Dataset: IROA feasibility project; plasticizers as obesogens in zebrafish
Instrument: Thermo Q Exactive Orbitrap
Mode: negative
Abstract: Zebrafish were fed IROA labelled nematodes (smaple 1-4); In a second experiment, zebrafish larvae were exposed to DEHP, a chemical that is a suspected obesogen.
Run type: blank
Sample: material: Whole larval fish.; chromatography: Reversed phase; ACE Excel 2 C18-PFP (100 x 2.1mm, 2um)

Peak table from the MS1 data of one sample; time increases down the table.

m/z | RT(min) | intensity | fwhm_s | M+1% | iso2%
92.007 | 15.16 | 5.7e4 | 1 | - | -
855.597 | 15.17 | 1.4e5 | 171 | - | -
344.280 | 15.18 | 2.2e4 | 3 | 30 | -
91.030 | 15.19 | 2.8e4 | 2 | - | -
856.595 | 15.19 | 4.2e4 | 146 | 27 | -
264.161 | 15.20 | 1.9e4 | 4 | - | -
112.989 | 15.22 | 5.3e4 | 4 | - | -
922.583 | 15.22 | 2.2e4 | 31 | - | -
611.160 | 15.24 | 5.3e4 | 4 | 38 | 19
91.030 | 15.25 | 2.7e4 | 9 | - | -
82.971 | 15.28 | 1.7e4 | 73 | - | -
112.979 | 15.34 | 2.2e4 | 11 | - | -
92.007 | 15.34 | 5.9e4 | 3 | - | -
136.910 | 15.36 | 2.3e4 | 134 | - | -
220.853 | 15.38 | 2.3e4 | 117 | - | -
830.593 | 15.39 | 4.4e4 | 158 | - | -
92.007 | 15.40 | 5.9e4 | 17 | - | -
832.606 | 15.40 | 1.7e4 | 145 | - | -
297.244 | 15.41 | 1.8e4 | 3 | 13 | -
220.147 | 15.44 | 5.2e4 | 3 | 16 | -
82.954 | 15.45 | 1.6e4 | 13 | - | -
91.030 | 15.46 | 2.8e4 | 11 | - | -
806.584 | 15.47 | 6.2e4 | 144 | - | -
83.036 | 15.49 | 1.9e4 | 25 | - | -
794.549 | 15.53 | 2.2e4 | 46 | - | -
83.024 | 15.54 | 8.1e4 | 115 | - | -
922.573 | 15.54 | 1.9e4 | 2 | - | -
91.030 | 15.55 | 2.4e4 | 3 | - | -
922.585 | 15.57 | 2.2e4 | 35 | - | -
794.543 | 15.65 | 2.0e4 | 2 | - | -
297.047 | 15.67 | 2.4e4 | 5 | - | -
240.059 | 15.67 | 1.5e5 | 3 | - | -
223.028 | 15.67 | 1.3e5 | 3 | - | -
91.022 | 15.67 | 5.8e4 | 4 | - | -
571.111 | 15.67 | 3.7e4 | 3 | 51 | 72
241.055 | 15.68 | 8.9e4 | 3 | 11 | -
581.138 | 15.68 | 6.5e4 | 3 | 56 | 37
285.065 | 15.68 | 1.8e4 | 3 | 28 | -
224.027 | 15.68 | 2.0e4 | 3 | - | -
802.558 | 15.69 | 1.7e4 | 157 | - | -
92.007 | 15.70 | 6.3e4 | 5 | - | -
91.030 | 15.70 | 2.9e4 | 18 | - | -
109.041 | 15.71 | 7.6e4 | 4 | 7 | -
107.044 | 15.71 | 4.5e4 | 1 | - | -
122.036 | 15.71 | 3.9e4 | 4 | - | -
163.063 | 15.71 | 3.4e4 | 1 | - | -
159.067 | 15.71 | 2.2e4 | 1 | - | -
149.047 | 15.71 | 2.1e4 | 4 | - | -
147.067 | 15.71 | 1.7e4 | 4 | - | -
92.025 | 15.74 | 1.6e5 | 36 | - | -
880.606 | 15.75 | 2.6e4 | 129 | 60 | -
92.007 | 15.76 | 5.6e4 | 2 | - | -
110.036 | 15.76 | 3.8e4 | 63 | - | -
124.051 | 15.77 | 2.9e4 | 5 | - | -
147.067 | 15.77 | 1.7e4 | 4 | - | -
295.189 | 15.80 | 3.5e4 | 3 | 20 | -
227.202 | 15.80 | 8.6e4 | 3 | 16 | -
445.177 | 15.80 | 2.1e4 | 87 | - | -
90.999 | 15.81 | 1.9e4 | 8 | - | -
93.020 | 15.84 | 2.0e4 | 31 | - | -
92.025 | 15.84 | 1.6e5 | 11 | - | -
112.979 | 15.86 | 2.1e4 | 3 | - | -
91.022 | 15.89 | 2.3e4 | 18 | - | -
92.007 | 15.92 | 5.6e4 | 17 | - | -
922.574 | 15.93 | 1.9e4 | 4 | - | -
500.213 | 15.93 | 1.9e4 | 137 | - | -
297.244 | 15.96 | 1.8e4 | 3 | - | -
455.206 | 15.98 | 2.7e4 | 88 | - | -
457.184 | 15.98 | 5.6e4 | 5 | 28 | -
92.025 | 16.04 | 1.6e5 | 9 | - | -
253.217 | 16.08 | 5.1e4 | 3 | 23 | -
365.246 | 16.08 | 3.0e4 | 3 | 19 | 40
375.276 | 16.08 | 2.2e4 | 4 | 25 | -
94.924 | 16.09 | 2.0e4 | 35 | - | -
92.025 | 16.10 | 1.7e5 | 5 | - | -
386.197 | 16.19 | 5.4e4 | 3 | 25 | -
92.025 | 16.21 | 1.8e5 | 11 | - | -
136.051 | 16.21 | 3.9e4 | 10 | - | -
91.030 | 16.21 | 3.5e4 | 21 | - | -
525.152 | 16.22 | 1.9e4 | 6 | 37 | -
279.233 | 16.22 | 3.5e4 | 3 | 23 | -
794.542 | 16.23 | 2.2e4 | 6 | - | -
523.154 | 16.23 | 3.4e4 | 5 | - | -
922.580 | 16.23 | 1.7e4 | 6 | - | -
550.171 | 16.24 | 1.6e4 | 5 | - | -
145.052 | 16.26 | 5.3e4 | 3 | - | -
163.063 | 16.26 | 3.2e4 | 3 | - | -
148.051 | 16.26 | 2.7e4 | 3 | - | -
159.067 | 16.26 | 1.6e4 | 9 | - | -
805.585 | 16.29 | 1.8e5 | 8 | - | -
92.007 | 16.29 | 5.9e4 | 27 | - | -
407.205 | 16.31 | 1.7e4 | 7 | - | -
283.263 | 16.34 | 1.0e5 | 8 | - | -
351.252 | 16.34 | 2.0e4 | 8 | 21 | -
284.268 | 16.35 | 2.1e4 | 7 | 12 | -
112.979 | 16.36 | 2.4e4 | 20 | - | -
91.030 | 16.41 | 3.3e4 | 15 | - | -
94.924 | 16.41 | 1.9e4 | 10 | - | -
112.989 | 16.41 | 5.6e4 | 1 | - | -
92.025 | 16.43 | 1.3e5 | 2 | - | -
148.051 | 16.43 | 2.4e4 | 5 | - | -
92.007 | 16.52 | 5.7e4 | 12 | - | -
92.025 | 16.53 | 1.7e5 | 9 | - | -
805.575 | 16.55 | 1.6e5 | 1 | - | -
805.585 | 16.57 | 1.7e5 | 3 | - | -
499.211 | 16.58 | 5.4e4 | 158 | - | -
893.408 | 16.59 | 2.1e4 | 98 | - | -
805.575 | 16.61 | 1.7e5 | 2 | - | -
91.022 | 16.61 | 2.1e4 | 26 | - | -
873.571 | 16.61 | 2.3e4 | 136 | - | -
91.030 | 16.67 | 3.3e4 | 5 | - | -
93.020 | 16.67 | 2.7e4 | 22 | - | -
805.585 | 16.69 | 1.8e5 | 2 | - | -
297.047 | 16.69 | 3.8e4 | 3 | - | -
211.046 | 16.69 | 2.3e4 | 5 | - | -
655.160 | 16.69 | 9.1e4 | 3 | 65 | 47
91.022 | 16.69 | 6.6e4 | 3 | - | -
645.129 | 16.69 | 4.7e4 | 3 | 62 | 76
494.912 | 16.69 | 2.0e4 | 70 | - | -
805.574 | 16.70 | 1.7e5 | 5 | - | -
426.924 | 16.70 | 1.8e4 | 88 | - | -
94.980 | 16.70 | 1.7e4 | 166 | - | -
112.998 | 16.71 | 4.7e4 | 4 | - | -
91.030 | 16.75 | 4.3e4 | 5 | - | -
872.568 | 16.77 | 4.3e4 | 132 | - | -
142.982 | 16.78 | 1.7e4 | 182 | - | -
429.303 | 16.78 | 3.1e4 | 7 | 32 | -
794.548 | 16.78 | 2.4e4 | 76 | - | -
137.987 | 16.81 | 2.0e4 | 137 | - | -
84.990 | 16.82 | 2.0e4 | 35 | - | -
432.864 | 16.83 | 1.7e4 | 27 | - | -
306.918 | 16.83 | 9.4e4 | 95 | - | -
416.894 | 16.83 | 1.9e4 | 56 | - | -
805.585 | 16.84 | 1.8e5 | 12 | - | -
112.955 | 16.84 | 1.9e4 | 51 | - | -
141.067 | 16.85 | 6.0e4 | 66 | - | -
374.908 | 16.86 | 5.6e4 | 61 | - | -
144.992 | 16.86 | 2.2e4 | 126 | - | -
113.019 | 16.86 | 1.8e4 | 22 | - | -
94.924 | 16.87 | 3.0e4 | 27 | - | -
83.036 | 16.87 | 2.6e4 | 43 | - | -
926.385 | 16.87 | 1.9e4 | 51 | - | -
92.007 | 16.87 | 5.9e4 | 12 | - | -
182.989 | 16.87 | 4.3e4 | 36 | - | -
240.928 | 16.87 | 3.4e4 | 82 | - | -
149.994 | 16.88 | 1.1e5 | 109 | 7 | -
489.182 | 16.88 | 2.6e4 | 140 | - | -
176.843 | 16.88 | 1.8e4 | 30 | - | -
104.954 | 16.88 | 1.3e5 | 134 | - | -
136.863 | 16.88 | 7.3e4 | 176 | - | -
112.998 | 16.88 | 7.0e4 | 10 | - | -
442.892 | 16.89 | 4.2e4 | 34 | - | -
520.909 | 16.89 | 3.6e4 | 70 | - | -
170.944 | 16.89 | 4.9e4 | 59 | - | -
228.903 | 16.90 | 2.4e4 | 25 | - | -
578.870 | 16.90 | 2.0e4 | 29 | - | -
296.890 | 16.90 | 3.8e4 | 29 | - | -
82.971 | 16.90 | 1.9e4 | 36 | - | -
112.952 | 16.90 | 1.7e4 | 37 | - | -
162.983 | 16.91 | 7.1e4 | 136 | - | -
197.963 | 16.91 | 5.7e4 | 24 | - | -
376.903 | 16.91 | 2.0e4 | 33 | - | -
178.842 | 16.91 | 1.8e4 | 28 | - | -
154.037 | 16.92 | 2.0e4 | 23 | - | -
157.012 | 16.92 | 1.8e4 | 121 | - | -
927.376 | 16.93 | 2.0e4 | 31 | - | -
230.900 | 16.93 | 1.7e4 | 23 | - | -
100.961 | 16.94 | 9.6e4 | 121 | - | -
452.921 | 16.94 | 5.9e4 | 97 | - | -
87.008 | 16.94 | 1.7e4 | 28 | - | -
208.014 | 16.95 | 2.1e4 | 32 | - | -
114.990 | 16.95 | 4.0e4 | 332 | - | -
308.917 | 16.95 | 3.3e4 | 35 | - | -
831.593 | 16.95 | 2.2e4 | 158 | - | -
141.924 | 16.96 | 2.5e4 | 19 | - | -
925.383 | 16.96 | 2.8e4 | 63 | - | -
384.937 | 16.97 | 8.7e4 | 111 | - | -
121.944 | 16.97 | 4.5e4 | 35 | - | -
510.879 | 16.97 | 3.4e4 | 28 | - | -
298.886 | 16.97 | 2.7e4 | 29 | - | -
113.989 | 16.98 | 9.7e4 | 333 | - | -
118.993 | 16.98 | 4.9e4 | 188 | - | -
92.928 | 16.98 | 4.4e4 | 29 | - | -
238.931 | 16.99 | 9.8e4 | 83 | - | -
316.947 | 16.99 | 1.5e5 | 125 | - | -
92.007 | 16.99 | 5.6e4 | 4 | - | -
89.024 | 17.00 | 2.6e4 | 83 | - | -
172.941 | 17.00 | 1.8e4 | 32 | - | -
778.558 | 17.00 | 2.6e4 | 80 | - | -
364.878 | 17.00 | 2.3e4 | 28 | - | -
588.896 | 17.00 | 2.0e4 | 38 | - | -
500.854 | 17.00 | 1.7e4 | 21 | - | -
119.947 | 17.00 | 1.3e5 | 47 | - | -
98.024 | 17.01 | 4.2e4 | 2 | - | -
136.015 | 17.02 | 1.6e5 | 2 | - | -
88.006 | 17.02 | 1.4e5 | 1 | - | -
186.078 | 17.02 | 1.4e5 | 3 | - | -
138.031 | 17.02 | 1.2e5 | 3 | - | -
185.058 | 17.02 | 1.2e5 | 3 | - | -
174.079 | 17.02 | 1.1e5 | 1 | - | -
177.042 | 17.02 | 7.2e4 | 1 | - | -
163.026 | 17.02 | 6.6e4 | 1 | - | -
150.055 | 17.02 | 5.4e4 | 3 | - | -
96.020 | 17.02 | 5.1e4 | 3 | - | -
152.046 | 17.02 | 4.5e4 | 3 | - | -
137.023 | 17.02 | 4.4e4 | 1 | - | -
179.057 | 17.02 | 4.4e4 | 1 | - | -
199.037 | 17.02 | 3.8e4 | 2 | - | -
238.085 | 17.02 | 3.3e4 | 1 | - | -
186.066 | 17.02 | 3.3e4 | 3 | - | -
125.018 | 17.02 | 3.0e4 | 1 | - | -
96.032 | 17.02 | 1.6e5 | 1 | - | -
163.063 | 17.02 | 1.6e5 | 1 | - | -
199.073 | 17.02 | 1.2e5 | 2 | - | -
135.068 | 17.02 | 1.2e5 | 1 | - | -
211.074 | 17.02 | 1.1e5 | 3 | - | -
148.063 | 17.02 | 9.2e4 | 2 | - | -
123.044 | 17.02 | 8.0e4 | 4 | - | -
173.071 | 17.02 | 7.9e4 | 3 | - | -
173.059 | 17.02 | 7.7e4 | 3 | - | -
164.034 | 17.02 | 6.4e4 | 3 | - | -
185.072 | 17.02 | 6.3e4 | 4 | - | -
198.067 | 17.02 | 6.0e4 | 1 | - | -
190.073 | 17.02 | 4.2e4 | 1 | - | -
151.063 | 17.02 | 3.9e4 | 2 | - | -
111.033 | 17.02 | 3.8e4 | 1 | - | -
227.069 | 17.02 | 3.5e4 | 2 | - | -
164.058 | 17.02 | 3.2e4 | 1 | - | -
189.066 | 17.02 | 2.6e4 | 3 | - | -
212.068 | 17.02 | 2.4e4 | 1 | - | -
97.040 | 17.02 | 1.3e5 | 3 | - | -
175.062 | 17.02 | 1.3e5 | 2 | - | -
169.028 | 17.02 | 1.2e5 | 2 | - | -
209.058 | 17.02 | 1.2e5 | 3 | - | -
195.042 | 17.02 | 1.2e5 | 3 | - | -
160.027 | 17.02 | 1.1e5 | 2 | - | -
148.040 | 17.02 | 1.1e5 | 3 | - | -
162.043 | 17.02 | 1.0e5 | 1 | - | -
172.027 | 17.02 | 1.0e5 | 3 | - | -
158.024 | 17.02 | 1.0e5 | 2 | - | -
192.031 | 17.02 | 9.6e4 | 1 | - | -
82.040 | 17.02 | 9.6e4 | 3 | - | -
167.024 | 17.02 | 9.4e4 | 1 | - | -
221.058 | 17.02 | 9.3e4 | 2 | - | -
181.027 | 17.02 | 8.5e4 | 1 | - | -
198.078 | 17.02 | 8.4e4 | 3 | - | -
164.047 | 17.02 | 7.9e4 | 2 | - | -
187.050 | 17.02 | 7.9e4 | 2 | - | -
148.027 | 17.02 | 7.4e4 | 2 | - | -
184.051 | 17.02 | 7.3e4 | 3 | - | -
197.047 | 17.02 | 6.8e4 | 1 | - | -
187.063 | 17.02 | 6.3e4 | 2 | - | -
189.042 | 17.02 | 6.2e4 | 1 | - | -
210.079 | 17.02 | 5.8e4 | 1 | - | -
113.035 | 17.02 | 5.6e4 | 3 | - | -
197.071 | 17.02 | 5.4e4 | 1 | - | -
210.043 | 17.02 | 4.8e4 | 1 | - | -
208.051 | 17.02 | 4.8e4 | 1 | - | -
179.023 | 17.02 | 4.7e4 | 1 | - | -
198.054 | 17.02 | 4.0e4 | 1 | - | -
166.028 | 17.02 | 3.9e4 | 1 | - | -
150.067 | 17.02 | 3.6e4 | 1 | - | -
176.046 | 17.02 | 3.5e4 | 1 | - | -
173.083 | 17.02 | 3.5e4 | 2 | - | -
204.053 | 17.02 | 3.4e4 | 1 | - | -
211.037 | 17.02 | 3.4e4 | 1 | - | -
219.043 | 17.02 | 3.2e4 | 1 | - | -
225.053 | 17.02 | 3.2e4 | 2 | - | -
209.069 | 17.02 | 3.1e4 | 1 | - | -
220.063 | 17.02 | 3.1e4 | 1 | - | -
220.050 | 17.02 | 2.9e4 | 1 | - | -
224.058 | 17.02 | 2.8e4 | 1 | - | -
209.047 | 17.02 | 2.8e4 | 1 | - | -
222.066 | 17.02 | 2.8e4 | 1 | - | -
190.037 | 17.02 | 2.7e4 | 2 | - | -
233.058 | 17.02 | 2.6e4 | 1 | - | -
211.063 | 17.02 | 2.6e4 | 1 | - | -
222.078 | 17.02 | 2.5e4 | 1 | - | -
162.067 | 17.02 | 2.4e4 | 1 | - | -
250.085 | 17.02 | 2.4e4 | 1 | - | -
185.083 | 17.02 | 2.4e4 | 1 | - | -
188.034 | 17.02 | 2.3e4 | 1 | - | -
224.081 | 17.02 | 2.3e4 | 2 | - | -
201.066 | 17.02 | 2.2e4 | 1 | - | -
181.052 | 17.03 | 1.8e5 | 1 | - | -
140.013 | 17.03 | 1.7e5 | 1 | - | -
80.025 | 17.03 | 1.7e5 | 3 | - | -
171.032 | 17.03 | 1.6e5 | 2 | - | -
194.047 | 17.03 | 1.5e5 | 2 | - | -
126.010 | 17.03 | 1.4e5 | 1 | - | -
120.032 | 17.03 | 1.4e5 | 2 | - | -
94.041 | 17.03 | 1.3e5 | 5 | - | -
156.057 | 17.03 | 1.3e5 | 2 | - | -
185.047 | 17.03 | 1.2e5 | 1 | - | -
171.043 | 17.03 | 1.2e5 | 3 | - | -
125.035 | 17.03 | 1.2e5 | 5 | - | -
170.036 | 17.03 | 1.2e5 | 2 | - | -
135.020 | 17.03 | 1.2e5 | 2 | - | -
160.052 | 17.03 | 1.1e5 | 2 | - | -
115.018 | 17.03 | 1.1e5 | 4 | - | -
179.036 | 17.03 | 1.1e5 | 1 | - | -
147.043 | 17.03 | 1.1e5 | 3 | - | -
198.042 | 17.03 | 1.1e5 | 1 | - | -
137.035 | 17.03 | 1.0e5 | 2 | - | -
172.040 | 17.03 | 9.8e4 | 1 | - | -
98.036 | 17.03 | 9.8e4 | 2 | - | -
96.009 | 17.03 | 9.7e4 | 3 | - | -
183.067 | 17.03 | 9.2e4 | 2 | - | -
208.063 | 17.03 | 9.1e4 | 2 | - | -
207.042 | 17.03 | 8.6e4 | 2 | - | -
148.015 | 17.03 | 8.5e4 | 2 | - | -
169.015 | 17.03 | 8.3e4 | 1 | - | -
138.010 | 17.03 | 8.1e4 | 1 | - | -
206.047 | 17.03 | 8.0e4 | 2 | - | -
184.026 | 17.03 | 7.5e4 | 2 | - | -
152.013 | 17.03 | 7.4e4 | 1 | - | -
196.051 | 17.03 | 7.2e4 | 2 | - | -
193.027 | 17.03 | 7.0e4 | 1 | - | -
181.040 | 17.03 | 6.9e4 | 3 | - | -
174.055 | 17.03 | 6.8e4 | 2 | - | -
193.039 | 17.03 | 6.7e4 | 1 | - | -
223.073 | 17.03 | 6.7e4 | 3 | - | -
162.031 | 17.03 | 6.6e4 | 2 | - | -
195.055 | 17.03 | 6.5e4 | 2 | - | -
79.006 | 17.03 | 6.4e4 | 1 | - | -
76.006 | 17.03 | 6.3e4 | 2 | - | -
184.039 | 17.03 | 6.2e4 | 2 | - | -
194.035 | 17.03 | 6.0e4 | 1 | - | -
180.044 | 17.03 | 5.8e4 | 2 | - | -
123.007 | 17.03 | 5.6e4 | 3 | - | -
174.031 | 17.03 | 5.4e4 | 1 | - | -
193.051 | 17.03 | 5.4e4 | 2 | - | -
101.014 | 17.03 | 5.3e4 | 1 | - | -
185.034 | 17.03 | 5.1e4 | 2 | - | -
109.016 | 17.03 | 4.9e4 | 2 | - | -
84.009 | 17.03 | 4.8e4 | 15 | - | -
199.063 | 17.03 | 4.6e4 | 1 | - | -
139.030 | 17.03 | 4.5e4 | 1 | - | -
160.015 | 17.03 | 4.5e4 | 1 | - | -
195.068 | 17.03 | 4.3e4 | 2 | - | -
136.028 | 17.03 | 4.2e4 | 1 | - | -
208.038 | 17.03 | 4.1e4 | 1 | - | -
171.019 | 17.03 | 3.9e4 | 2 | - | -
222.053 | 17.03 | 3.8e4 | 2 | - | -
97.028 | 17.03 | 3.7e4 | 1 | - | -
178.028 | 17.03 | 3.6e4 | 2 | - | -
196.038 | 17.03 | 3.6e4 | 1 | - | -
186.054 | 17.03 | 3.5e4 | 1 | - | -
235.074 | 17.03 | 3.5e4 | 2 | - | -
199.050 | 17.03 | 3.4e4 | 1 | - | -
187.038 | 17.03 | 2.9e4 | 1 | - | -
190.016 | 17.03 | 2.9e4 | 1 | - | -
195.032 | 17.03 | 2.3e4 | 2 | - | -
123.039 | 17.03 | 1.4e5 | 3 | - | -
159.043 | 17.03 | 1.0e5 | 2 | - | -
146.060 | 17.03 | 9.5e4 | 4 | - | -
77.014 | 17.03 | 9.4e4 | 6 | - | -
153.033 | 17.03 | 8.9e4 | 1 | - | -
210.066 | 17.03 | 5.6e4 | 3 | - | -
163.039 | 17.03 | 3.4e4 | 2 | - | -
225.078 | 17.03 | 2.1e4 | 1 | - | -
137.055 | 17.03 | 1.9e4 | 2 | - | -
153.021 | 17.03 | 9.7e4 | 2 | - | -
166.041 | 17.03 | 8.8e4 | 1 | - | -
183.031 | 17.03 | 8.0e4 | 2 | - | -
164.026 | 17.03 | 5.4e4 | 2 | - | -
191.036 | 17.03 | 5.3e4 | 1 | - | -
112.007 | 17.03 | 5.2e4 | 1 | - | -
152.025 | 17.03 | 5.1e4 | 2 | - | -
152.939 | 17.03 | 4.5e4 | 2 | - | -
108.949 | 17.03 | 4.2e4 | 1 | - | -
207.055 | 17.03 | 3.9e4 | 2 | - | -
78.009 | 17.03 | 2.1e4 | 2 | - | -
185.065 | 17.04 | 1.6e4 | 1 | - | -
162.055 | 17.04 | 6.5e4 | 3 | - | -
84.022 | 17.04 | 6.0e4 | 4 | - | -
198.066 | 17.05 | 4.9e4 | 2 | - | -
212.081 | 17.05 | 2.5e4 | 2 | - | -
112.028 | 17.05 | 2.3e4 | 2 | - | -
149.059 | 17.05 | 2.2e4 | 2 | - | -
81.045 | 17.05 | 5.2e4 | 6 | - | -
171.056 | 17.05 | 1.5e5 | 4 | - | -
122.072 | 17.05 | 3.5e4 | 4 | - | -
83.005 | 17.05 | 2.4e4 | 3 | - | -
98.012 | 17.06 | 5.7e4 | 5 | - | -
90.032 | 17.06 | 2.1e4 | 5 | - | -
100.023 | 17.06 | 2.0e4 | 3 | - | -
85.004 | 17.06 | 1.2e5 | 7 | - | -
109.060 | 17.07 | 1.8e4 | 3 | - | -
80.033 | 17.07 | 2.2e4 | 4 | - | -
89.987 | 17.07 | 1.7e4 | 4 | - | -
80.974 | 17.08 | 3.0e4 | 10 | - | -
117.010 | 17.08 | 4.2e4 | 1 | - | -
92.013 | 17.08 | 2.2e4 | 2 | - | -
91.006 | 17.09 | 3.7e4 | 2 | - | -
87.020 | 17.09 | 6.8e4 | 5 | - | -
112.015 | 17.11 | 2.4e4 | 7 | - | -
102.022 | 17.13 | 2.9e4 | 2 | - | -
115.051 | 17.17 | 2.8e4 | 9 | - | -
